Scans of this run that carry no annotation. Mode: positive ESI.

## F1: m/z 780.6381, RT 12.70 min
[100.0711(24)  118.0851(71)  162.1153(69)  205.0820(21)  216.1170(29)  218.1441(31)  236.1505(306)  237.1518(50)  252.1451(407)  253.1462(79)  275.1333(21)  397.2620(27)  436.3757(54)  454.3872(47)  455.3914(21)  472.3658(28)  481.4037(24)  482.3957(39)  496.3971(88)  497.3904(26)  498.3797(122)  499.3801(69)  500.3948(222)  501.3914(91)  502.3999(31)  514.4102(342)  515.4149(128)  516.3893(616)  517.3928(252)  518.4020(35)  603.4053(25)  777.5356(45)  777.6663(80)  778.4996(21)  778.6519(712)  780.6398(999)]

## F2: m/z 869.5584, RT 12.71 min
[177.0956(35)  194.1372(51)  286.1448(46)  295.1909(76)  302.1802(33)  307.0839(40)  337.1895(35)  459.2234(51)  521.2501(46)  532.2479(48)  533.2556(152)  534.2578(93)  535.2357(526)  536.2421(88)  567.2680(59)  585.4545(46)  592.0611(34)  592.2653(300)  593.2737(413)  594.2498(235)  594.3767(38)  595.2577(999)  596.2571(127)  596.3486(35)  599.5603(34)  603.4533(34)  710.5590(44)  806.3007(33)  842.4280(36)  865.5566(39)  866.6166(81)  866.6890(36)  867.5710(103)  867.6547(44)  867.7149(73)  869.5574(373)]

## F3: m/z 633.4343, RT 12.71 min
[76.9715(78)  142.0661(76)  164.0741(78)  253.1148(82)  282.2657(77)  302.3099(76)  320.2346(90)  335.1144(55)  346.2201(90)  391.1747(52)  409.1814(109)  410.1984(70)  435.3762(93)  521.3064(166)  522.3131(106)  629.5747(90)  630.5273(67)  630.9509(67)  631.4460(359)  631.4914(142)  631.5334(80)  633.4341(999)]

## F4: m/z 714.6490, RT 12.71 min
[144.1012(41)  157.1059(22)  162.1148(20)  200.1244(20)  235.0970(20)  236.1496(68)  279.1617(20)  456.3743(28)  460.3989(73)  461.3947(41)  472.3668(25)  474.4137(364)  475.4182(125)  476.4175(33)  488.4296(133)  489.4345(80)  502.4442(128)  503.4514(43)  539.3559(23)  710.5906(59)  711.5834(150)  712.6455(999)  714.6497(263)]

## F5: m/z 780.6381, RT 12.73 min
[109.0997(42)  118.0855(91)  144.1070(51)  178.1052(33)  216.1246(67)  236.1499(298)  237.1544(35)  252.1459(229)  253.1472(40)  407.3492(30)  466.4015(42)  482.3810(46)  496.3981(49)  498.3788(145)  499.3864(36)  500.3940(188)  501.4019(108)  502.4109(39)  507.2009(29)  514.4088(327)  515.4133(143)  516.3898(545)  517.3197(36)  517.3908(269)  518.3950(33)  519.4176(33)  776.6360(37)  777.3035(32)  777.5170(49)  777.5731(51)  777.6174(30)  777.6694(61)  778.0620(33)  778.5021(36)  778.6537(755)  780.6350(999)]

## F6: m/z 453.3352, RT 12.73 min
[146.0950(39)  187.0374(404)  188.0421(52)  189.0387(59)  251.1585(31)  451.2152(84)  453.3330(999)]

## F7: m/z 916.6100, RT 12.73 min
[285.1149(61)  303.1177(49)  314.1770(85)  321.1309(115)  323.1132(52)  332.1874(78)  351.1108(85)  360.1945(65)  372.1783(63)  378.1907(67)  396.1918(58)  400.1754(77)  418.1801(68)  503.2479(50)  504.2580(55)  533.2487(50)  559.2283(51)  565.2386(51)  575.2617(69)  577.2745(86)  579.2756(64)  591.2565(144)  592.2666(129)  607.2524(129)  608.2504(105)  623.2943(88)  635.3054(58)  637.2976(78)  639.2783(84)  642.2748(75)  854.5760(94)  855.5718(77)  856.5829(81)  913.6096(190)  914.5962(793)  916.6063(999)]

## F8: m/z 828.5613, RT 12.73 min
[118.1200(72)  122.0981(69)  249.1150(69)  260.1667(123)  277.1125(90)  284.1617(108)  288.1601(160)  302.1732(65)  332.1458(60)  334.1646(256)  335.1624(65)  337.1305(73)  352.1732(86)  374.1599(147)  375.1602(65)  504.3049(66)  535.2676(143)  536.2830(71)  551.2640(190)  552.2731(78)  555.2784(69)  656.4118(147)  658.4323(118)  659.4211(60)  716.4371(86)  717.4382(60)  768.5391(154)  769.5400(119)  770.5473(146)  771.5595(95)  824.6194(91)  825.4034(123)  825.6171(94)  826.4082(67)  826.6194(75)  828.5573(999)]

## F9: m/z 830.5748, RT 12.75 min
[231.1069(57)  249.1096(68)  277.1069(73)  288.1569(54)  295.1186(98)  302.1702(70)  306.1733(56)  328.1485(45)  334.1643(198)  339.1104(50)  374.1593(114)  375.1656(49)  391.2101(60)  400.2520(50)  445.2507(57)  551.2654(97)  552.2615(78)  656.4139(69)  657.4142(57)  658.4354(47)  659.4328(67)  660.4294(62)  716.4245(66)  717.4337(43)  718.4528(83)  719.4683(55)  768.5380(127)  769.5430(79)  770.5522(146)  774.5244(42)  827.4094(45)  827.5434(44)  828.5582(941)  828.6448(60)  828.7317(53)  830.5726(999)]

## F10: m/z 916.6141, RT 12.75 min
[257.1158(46)  298.1790(45)  303.1194(88)  321.1328(126)  351.1082(45)  360.1795(89)  372.1718(56)  376.1739(67)  378.1877(50)  400.1672(54)  418.1915(41)  474.2611(46)  532.2497(50)  565.2291(49)  577.2843(46)  580.2609(49)  591.2604(200)  592.2643(51)  593.2658(43)  606.2603(46)  607.2560(104)  623.2868(123)  635.3046(102)  636.3106(46)  637.3115(92)  638.3057(58)  639.2755(73)  640.2869(66)  641.2960(83)  746.4811(73)  856.5886(148)  857.5817(135)  885.5530(64)  913.6108(161)  914.5994(407)  916.6093(999)]

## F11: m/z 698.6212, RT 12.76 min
[109.0982(51)  130.0875(98)  144.1001(141)  146.1181(73)  162.1123(79)  221.1548(63)  222.1341(131)  236.1487(162)  237.1535(50)  271.1039(73)  304.1933(66)  311.2977(52)  379.2903(71)  387.2973(212)  415.3261(79)  432.3346(92)  456.3742(62)  459.3853(77)  460.3626(187)  461.3677(92)  474.4135(366)  475.4167(234)  486.2847(66)  488.3955(93)  488.4338(65)  489.4016(87)  635.5237(64)  652.5943(79)  659.7510(54)  694.5760(79)  694.6139(77)  695.5192(98)  695.5679(427)  696.5034(65)  696.5757(859)  698.6244(999)]

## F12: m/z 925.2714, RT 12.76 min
[149.0428(100)  223.0625(190)  285.0118(143)  286.0091(176)  297.0814(109)  300.0530(109)  341.0204(128)  349.1786(95)  355.0704(570)  356.0681(134)  357.0694(133)  371.1030(200)  372.0996(174)  373.0944(119)  429.0920(170)  445.1215(129)  549.2499(416)  550.2537(148)  591.2582(221)  592.2613(108)  593.2778(172)  607.2509(101)  608.2621(541)  609.2725(999)  610.2719(288)  650.2803(229)  651.2802(812)  652.2803(134)  869.6240(196)  887.5597(239)  888.5575(139)  921.6067(99)  922.0103(287)  923.5851(137)  923.7031(120)  925.2751(151)]

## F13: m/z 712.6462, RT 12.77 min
[162.1127(60)  233.1296(17)  233.1691(15)  236.1503(95)  237.1472(16)  237.2164(17)  273.2257(15)  305.2107(16)  371.1035(17)  454.3499(34)  455.3552(26)  456.3649(29)  456.4218(23)  459.3984(26)  460.3973(73)  461.4060(35)  472.3624(77)  473.2257(17)  473.3704(89)  474.4150(515)  475.4187(180)  476.4261(30)  488.4308(135)  489.4335(54)  489.4963(17)  490.4356(16)  502.4450(149)  503.4508(35)  708.5769(60)  709.1156(19)  709.3708(45)  709.4744(19)  709.5815(185)  710.3851(26)  710.5895(211)  712.6431(999)]

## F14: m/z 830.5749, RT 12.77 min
[122.0954(35)  231.0986(39)  244.1727(45)  249.1135(42)  259.0961(52)  277.1071(95)  282.1495(35)  295.1184(136)  302.1721(43)  306.1700(89)  316.1599(74)  334.1651(127)  347.1713(41)  374.1598(116)  375.1606(41)  445.2567(48)  536.2705(38)  544.2974(42)  551.2668(56)  552.2643(39)  556.2658(39)  575.3437(40)  656.4157(75)  658.4236(55)  716.4391(58)  718.4498(83)  719.4577(54)  768.5419(89)  769.5373(64)  770.5471(111)  771.5501(40)  773.5136(50)  826.6160(62)  827.5533(36)  828.5587(779)  830.5706(999)]

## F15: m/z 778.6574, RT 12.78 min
[66.0653(30)  101.0976(35)  118.0854(45)  137.8311(34)  162.0548(28)  162.1125(43)  178.1106(45)  236.1488(166)  237.1529(64)  251.1029(29)  252.1442(184)  253.1490(62)  407.3397(58)  482.3795(81)  483.3814(36)  496.3969(76)  497.4080(36)  498.3784(167)  499.3772(50)  500.3918(239)  501.3944(101)  512.3561(33)  514.4095(341)  515.3658(34)  515.4106(86)  516.3907(450)  517.3907(182)  518.3930(92)  689.5704(29)  774.6188(59)  775.5328(50)  775.7296(33)  776.5313(91)  776.5908(68)  776.6880(36)  778.6561(999)]

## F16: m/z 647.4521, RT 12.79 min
[147.1160(17)  165.0529(10)  190.1264(10)  193.0513(24)  211.0604(13)  213.0757(9)  214.0773(8)  227.1142(8)  229.0774(15)  258.1510(9)  276.1607(11)  304.1504(9)  309.1324(8)  347.1751(25)  349.1263(10)  365.3159(10)  397.2976(8)  403.2447(9)  405.1871(14)  423.1996(80)  424.2015(19)  441.2949(20)  442.2980(10)  460.2978(10)  461.2587(19)  475.3037(15)  479.2657(32)  480.2760(12)  535.3241(257)  536.3280(100)  537.3347(19)  537.3828(17)  591.3865(18)  592.3944(10)  645.4897(13)  647.4503(999)]

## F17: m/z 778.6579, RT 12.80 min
[97.1008(22)  118.0840(38)  142.1325(25)  150.0890(25)  162.1203(23)  178.1056(25)  229.7926(26)  236.1506(147)  252.1453(128)  257.1364(25)  265.2617(43)  313.2761(31)  406.3369(40)  465.4066(28)  482.3810(45)  489.3949(21)  496.4001(86)  497.4071(28)  498.3823(94)  499.3864(27)  500.3963(111)  501.3994(58)  502.4060(41)  514.4113(297)  515.2014(28)  515.4129(112)  516.3889(373)  517.3925(120)  518.3870(34)  548.3855(23)  551.3032(40)  670.3371(25)  775.5360(111)  775.7142(27)  776.5259(47)  778.6561(999)]

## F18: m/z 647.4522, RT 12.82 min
[129.0995(7)  139.0721(8)  146.1205(8)  192.0688(8)  195.0695(8)  213.0765(50)  286.1431(7)  291.1121(8)  294.1277(8)  295.0834(7)  309.1917(8)  335.2257(11)  349.1241(12)  365.1946(8)  405.1907(17)  423.1984(64)  424.2006(16)  425.2139(10)  429.0817(7)  441.3126(8)  461.2480(12)  475.3081(8)  477.3154(12)  479.2659(23)  535.3244(276)  536.3287(108)  537.3347(35)  538.3406(25)  591.3860(34)  592.3878(10)  644.4781(9)  644.5519(10)  645.4235(8)  645.4835(15)  645.5463(17)  647.4495(999)]

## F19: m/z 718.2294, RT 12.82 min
[223.0628(329)  237.0790(999)  238.0799(292)  239.0872(111)  281.0488(233)  285.0154(164)  297.0820(206)  299.0616(311)  341.0177(324)  355.0710(952)  356.0726(351)  357.0679(262)  359.0282(423)  360.0296(190)  361.0268(259)  371.1001(614)  372.1008(226)  373.0934(213)  375.0902(110)  378.2980(113)  380.3150(489)  429.0908(390)  430.0902(443)  431.0871(125)  445.1201(338)  446.1161(306)  447.1182(135)  474.4187(129)  667.1718(124)  714.6548(365)  715.5740(111)  715.6506(231)  716.2234(281)  716.5430(126)  716.6042(149)  716.6625(113)]

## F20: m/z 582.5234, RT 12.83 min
[95.0875(78)  127.1115(88)  131.0839(100)  133.1025(65)  145.0986(147)  157.1037(79)  165.0896(120)  175.1504(91)  187.1443(69)  211.1298(84)  231.1389(85)  282.2768(124)  283.2672(91)  286.7740(82)  305.1483(87)  310.3104(91)  327.3428(64)  430.3792(276)  431.3820(150)  448.3899(90)  490.3752(205)  531.5110(403)  532.5167(136)  533.5280(121)  534.4821(166)  549.5237(123)  550.4051(68)  550.5294(90)  552.5140(61)  562.4832(65)  563.4716(100)  579.5868(75)  580.4362(90)  580.4988(137)  580.5590(94)  582.5240(999)]

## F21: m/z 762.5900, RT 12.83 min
[121.1098(72)  137.0620(68)  144.1019(161)  162.1171(70)  170.1930(65)  187.1215(82)  225.1551(75)  236.1504(527)  237.1494(110)  272.2090(69)  355.0644(80)  396.8416(77)  405.1971(72)  423.2037(74)  438.3954(69)  467.4292(74)  482.3872(279)  483.3824(91)  484.3989(135)  488.4037(101)  495.3645(68)  500.3964(999)  501.4014(289)  502.4059(775)  503.4130(111)  514.4138(91)  566.3990(74)  567.3981(78)  650.4583(249)  651.4642(109)  758.5779(70)  759.5820(212)  759.6390(119)  760.5751(156)  760.6345(193)  762.5880(550)]

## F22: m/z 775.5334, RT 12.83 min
[137.0664(105)  146.1168(127)  147.1215(120)  189.1593(114)  227.8159(95)  236.1474(337)  252.1415(210)  267.2086(89)  359.0517(91)  406.3448(114)  445.1454(82)  467.3604(85)  495.2975(89)  496.3995(240)  497.3977(97)  498.3784(211)  500.3959(593)  501.3891(139)  514.4099(926)  515.3627(92)  515.4174(182)  516.3878(483)  517.3971(83)  521.3083(151)  533.2598(94)  551.2828(136)  645.4014(82)  663.4067(158)  664.4063(155)  687.5565(95)  771.5886(107)  772.6049(204)  772.6945(133)  773.5172(160)  773.5860(182)  775.5316(999)]

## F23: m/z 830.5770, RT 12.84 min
[242.1549(23)  254.1048(19)  260.1632(33)  270.1497(33)  277.1088(44)  278.1097(20)  288.1605(65)  295.1179(59)  298.1433(20)  306.1669(64)  316.1568(46)  334.1631(149)  335.1672(42)  337.1239(20)  352.1707(44)  517.2482(20)  534.2610(30)  535.2722(58)  538.3691(33)  598.4068(27)  658.4276(44)  659.4319(45)  710.5392(28)  711.5441(25)  718.4462(41)  719.4627(50)  720.4796(20)  768.5384(25)  769.5402(41)  770.5547(149)  771.5540(95)  772.5601(28)  773.5579(20)  826.6146(25)  828.5598(162)  830.5750(999)]

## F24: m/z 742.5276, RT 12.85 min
[122.0969(95)  144.0989(82)  177.0908(127)  205.0854(247)  207.1005(62)  223.0966(177)  225.0386(58)  233.0811(153)  234.1485(65)  236.1493(196)  251.0916(999)  269.1027(130)  381.2279(93)  406.3298(109)  463.2333(87)  474.3798(91)  488.3912(138)  489.3986(98)  502.4096(144)  502.4442(171)  503.4149(68)  504.4611(60)  518.2693(70)  553.3722(99)  575.3560(237)  630.3978(285)  631.4019(109)  632.4181(166)  635.3795(106)  665.5005(74)  684.5187(85)  687.4811(100)  738.6338(175)  739.6246(238)  740.6423(733)  742.5245(940)]

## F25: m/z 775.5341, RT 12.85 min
[130.0862(67)  146.1188(70)  151.0332(47)  159.1213(46)  169.0506(44)  236.1494(304)  252.1434(75)  311.2547(73)  337.2711(84)  341.3154(54)  436.3721(59)  465.3955(59)  482.3867(98)  495.2914(114)  496.3987(64)  497.4079(52)  498.3767(56)  500.3978(208)  501.4084(105)  509.4164(61)  514.4081(547)  515.3588(53)  515.4100(147)  516.3928(317)  521.3022(53)  549.9351(46)  589.3361(53)  663.4071(85)  664.4025(68)  771.5910(74)  771.6793(72)  772.4977(45)  772.5979(83)  772.6507(62)  773.6037(113)  775.5331(999)]

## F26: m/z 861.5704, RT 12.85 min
[95.0846(62)  136.1106(69)  146.1209(162)  147.1213(106)  223.2059(70)  269.0973(80)  279.0816(62)  287.0935(58)  323.1613(56)  377.8744(80)  433.9575(92)  503.2453(637)  503.3263(95)  504.2466(203)  521.2468(64)  533.2466(97)  535.2603(59)  564.2334(58)  565.2499(64)  566.2587(111)  593.2715(77)  689.4244(104)  745.5462(60)  749.4472(75)  780.6321(84)  798.5790(82)  801.5499(223)  802.5671(112)  803.5610(84)  857.6711(173)  858.2266(151)  858.6094(156)  858.6703(64)  859.5349(451)  859.6063(154)  861.5689(999)]

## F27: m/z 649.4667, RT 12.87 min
[99.0941(20)  101.8590(18)  129.1004(23)  139.0767(26)  149.0601(44)  153.0515(20)  166.8882(18)  167.0689(96)  177.0566(49)  195.0670(29)  213.0748(167)  235.0591(18)  305.1721(38)  313.1456(18)  363.1768(24)  365.1972(29)  405.1880(29)  423.1989(43)  424.2066(26)  425.2111(36)  426.2223(21)  477.3194(71)  478.3188(36)  535.3260(116)  536.3250(64)  537.3433(112)  538.3441(39)  553.3456(21)  589.4406(100)  590.4518(25)  591.3979(22)  591.4444(20)  646.4791(29)  647.4493(572)  647.5737(42)  649.4639(999)]

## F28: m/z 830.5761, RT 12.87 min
[242.1514(31)  259.0964(27)  260.1735(44)  277.1104(89)  288.1587(139)  289.1411(32)  295.1173(93)  296.1211(36)  306.1685(40)  332.1470(28)  334.1642(165)  337.1233(44)  346.1738(42)  352.1730(38)  366.2321(28)  517.2591(29)  535.2765(31)  546.3087(31)  551.2637(36)  580.4307(27)  598.4037(32)  607.3359(26)  656.4104(31)  657.4177(28)  658.4265(73)  659.4337(37)  711.5438(33)  718.4456(55)  719.4634(50)  720.4710(35)  752.5735(26)  770.5572(217)  771.5585(64)  826.5988(28)  828.5597(160)  830.5764(999)]

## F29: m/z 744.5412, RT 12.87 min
[187.0762(57)  189.0915(41)  205.0868(279)  207.0988(47)  223.0976(80)  233.0811(114)  234.0835(44)  236.1484(64)  251.0924(999)  252.0981(108)  269.1016(370)  308.1500(70)  317.1729(45)  381.2231(42)  406.3342(142)  460.2655(40)  463.2288(79)  502.4051(44)  554.3965(43)  572.3951(73)  575.3524(180)  576.3610(70)  630.3958(62)  632.4101(63)  635.3770(106)  684.5186(80)  685.5134(58)  687.4788(262)  688.4860(142)  709.3827(130)  740.6420(85)  741.5747(46)  741.6413(133)  742.5235(417)  742.6530(79)  744.5397(562)]

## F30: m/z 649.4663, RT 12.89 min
[129.1040(100)  167.0713(98)  177.0578(37)  193.0495(53)  195.0642(96)  196.0768(42)  197.0724(40)  211.0642(47)  213.0761(296)  282.3171(37)  285.1292(38)  296.3328(39)  305.1678(56)  311.0752(52)  363.1812(94)  365.1890(99)  393.2835(42)  393.3363(50)  403.3252(50)  423.1968(266)  424.2077(62)  426.2198(44)  457.3363(38)  477.3165(224)  535.3238(169)  536.3276(180)  537.3353(95)  538.3478(66)  552.5309(47)  589.4385(93)  591.3867(52)  646.5217(43)  646.5953(44)  647.4487(658)  647.5701(107)  649.4623(999)]

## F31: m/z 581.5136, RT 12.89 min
[123.1189(46)  133.0900(44)  156.1398(52)  159.1110(33)  161.1035(52)  165.0931(69)  173.1385(33)  175.1476(55)  191.1425(35)  195.1179(35)  227.1827(55)  290.2743(42)  296.2940(77)  312.3233(46)  324.3301(40)  355.3675(32)  399.3186(39)  401.3347(47)  402.3109(32)  431.3820(53)  445.3749(49)  458.3531(37)  482.4699(43)  490.3927(40)  507.1473(51)  531.5118(77)  538.2281(37)  566.5494(37)  578.4211(58)  578.4551(82)  578.4907(77)  579.3871(39)  579.4217(76)  579.4569(80)  579.5817(88)  581.5096(999)]

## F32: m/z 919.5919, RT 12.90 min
[360.1827(116)  476.2529(70)  507.2817(69)  521.2446(72)  531.2407(110)  547.2512(138)  563.2643(119)  564.2624(74)  581.2731(107)  582.2698(96)  591.2628(297)  592.2681(197)  604.2637(87)  605.2787(129)  607.2612(119)  623.2843(306)  624.2897(229)  625.3017(78)  627.2206(79)  637.3035(88)  638.3083(108)  639.2686(135)  640.2908(84)  641.2976(357)  642.3020(142)  644.3020(71)  857.5933(89)  885.5510(69)  915.5186(76)  915.5906(362)  916.6085(272)  916.6978(134)  917.1473(67)  917.6119(408)  917.7353(78)  919.5907(999)]

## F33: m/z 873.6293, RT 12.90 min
[100.1111(140)  136.1143(81)  146.1180(940)  147.1182(204)  149.1025(73)  355.0689(57)  386.1908(93)  498.3783(120)  509.1468(83)  533.2462(203)  535.2101(66)  535.2706(114)  585.4448(59)  592.2609(61)  592.4056(107)  593.2683(305)  594.2806(86)  595.2490(141)  595.2822(154)  596.2452(59)  597.2203(60)  597.2707(111)  598.2560(170)  621.4085(88)  672.1031(86)  757.5948(104)  797.6194(96)  811.6160(61)  869.5503(103)  869.6638(183)  870.5611(86)  870.6902(134)  871.3897(86)  871.5723(504)  871.6923(251)  873.6216(999)]

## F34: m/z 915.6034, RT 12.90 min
[303.1190(185)  314.1757(212)  387.2346(125)  477.3191(158)  478.3170(137)  519.2667(123)  531.2314(128)  549.2376(130)  558.2419(138)  563.2636(157)  572.3874(178)  575.2639(198)  576.2703(197)  578.2866(150)  581.2731(160)  582.2731(130)  590.2656(127)  591.2602(572)  592.2635(230)  593.2672(168)  607.2549(132)  619.2864(162)  623.2849(999)  624.2887(255)  634.2849(148)  635.2852(237)  637.2979(394)  638.3123(152)  639.2884(240)  640.2822(339)  641.2944(469)  901.5665(137)  911.6222(435)  912.6328(262)  913.6216(687)  915.6012(899)]

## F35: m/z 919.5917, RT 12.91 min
[275.1331(113)  293.0989(91)  311.1147(90)  326.1705(129)  390.2058(115)  450.2054(87)  505.2561(98)  506.2689(90)  553.3670(113)  559.2300(116)  563.2607(142)  577.2888(107)  580.2775(209)  581.2811(183)  582.2862(108)  591.2554(168)  592.2703(188)  593.2678(132)  604.2596(91)  623.2837(596)  624.2843(190)  625.2574(95)  625.2964(87)  640.2798(164)  641.2935(427)  642.2930(172)  643.2859(100)  861.5964(115)  884.6179(95)  901.5914(94)  915.6136(209)  916.6153(258)  916.7313(133)  917.5847(245)  917.7481(90)  919.5872(999)]

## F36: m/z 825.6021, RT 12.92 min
[146.1184(524)  217.1703(126)  227.1959(163)  251.0844(188)  255.2297(175)  288.1609(291)  314.1343(143)  317.2225(265)  332.1471(434)  334.1649(367)  343.1993(149)  346.1633(128)  350.1525(155)  352.1733(232)  381.1487(128)  389.2063(320)  477.3200(491)  478.3218(202)  486.3549(232)  517.2560(137)  517.2967(149)  567.3633(153)  656.4297(169)  658.4208(202)  661.4612(135)  662.4758(165)  713.4509(137)  718.4442(141)  746.5438(128)  768.5292(185)  770.5452(236)  811.5492(175)  821.5948(255)  823.5410(169)  823.7040(135)  825.5983(999)]

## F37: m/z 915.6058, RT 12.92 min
[282.1643(129)  351.1029(131)  397.2089(141)  415.2257(192)  478.3261(220)  532.2333(202)  534.2614(143)  535.2706(157)  550.2539(133)  559.2504(139)  563.2779(141)  564.2621(218)  575.2615(222)  578.2850(147)  580.2620(165)  590.2501(200)  591.2584(797)  592.2670(240)  607.2634(149)  609.2665(198)  623.2864(999)  624.2888(399)  634.2781(264)  635.2799(565)  636.2889(198)  637.3006(351)  638.2966(202)  639.2802(242)  640.2789(222)  641.2926(470)  661.4919(153)  901.5783(166)  911.6260(319)  912.6300(361)  913.6017(648)  915.6140(769)]

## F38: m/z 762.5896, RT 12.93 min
[221.0827(137)  222.0786(123)  225.0427(137)  236.1483(781)  239.0961(111)  240.0973(111)  281.0514(215)  299.0643(178)  301.0578(108)  341.0154(170)  347.9719(129)  355.0656(223)  359.0267(140)  429.0918(127)  482.3821(183)  484.3970(209)  500.3929(999)  501.3973(256)  502.4073(580)  503.1012(107)  503.4093(196)  528.4380(105)  530.3851(105)  530.4375(101)  538.3397(118)  639.6144(100)  647.4394(137)  650.4555(155)  758.5851(175)  759.2158(238)  759.5800(427)  760.2231(272)  760.4726(104)  760.5348(248)  760.5936(253)  762.5826(740)]

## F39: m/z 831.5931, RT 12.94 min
[142.9349(44)  146.1189(133)  150.1265(61)  221.0822(41)  242.1471(38)  259.0952(95)  260.1658(49)  267.0902(43)  277.1068(165)  285.0968(46)  289.1634(45)  295.1179(138)  297.1190(40)  311.3003(41)  332.1463(57)  334.1644(113)  350.1687(73)  355.1354(71)  356.1461(45)  474.3726(56)  517.2723(48)  534.2560(47)  535.2679(88)  659.4327(40)  661.3927(63)  713.5013(46)  719.4665(130)  719.5695(44)  720.4872(44)  768.5382(41)  770.5527(111)  771.5601(49)  773.5165(49)  828.5627(135)  829.5939(671)  831.5925(999)]

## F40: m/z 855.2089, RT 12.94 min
[130.1616(223)  146.1181(163)  147.0683(168)  266.1821(85)  266.9984(128)  269.1061(114)  285.0085(100)  297.0818(81)  299.0628(116)  300.0549(83)  341.0158(114)  355.0719(328)  356.0710(187)  357.0705(341)  359.0276(91)  360.0347(88)  371.1028(174)  372.1023(250)  373.0976(179)  374.1022(131)  430.0873(100)  447.1208(158)  473.3556(85)  503.2395(139)  504.2525(134)  565.2384(89)  581.2393(158)  817.2041(102)  851.5185(110)  851.5714(97)  851.6354(120)  852.2550(149)  852.6489(114)  853.5391(127)  853.6489(388)  855.2084(999)]

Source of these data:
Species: Cyanobacteria
Mass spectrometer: maXis
Study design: A crude extract library of field-collected marine cyanobacteria from Panama and the Red Sea, profiled by LC-MS/MS for natural product discovery. Each run is a different field collection, with no designed comparison between groups.
Preparation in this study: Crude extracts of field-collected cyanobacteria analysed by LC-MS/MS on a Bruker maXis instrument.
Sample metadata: method: maXis LC-MS/MS; material: field-collected marine cyanobacteria crude extract
Title: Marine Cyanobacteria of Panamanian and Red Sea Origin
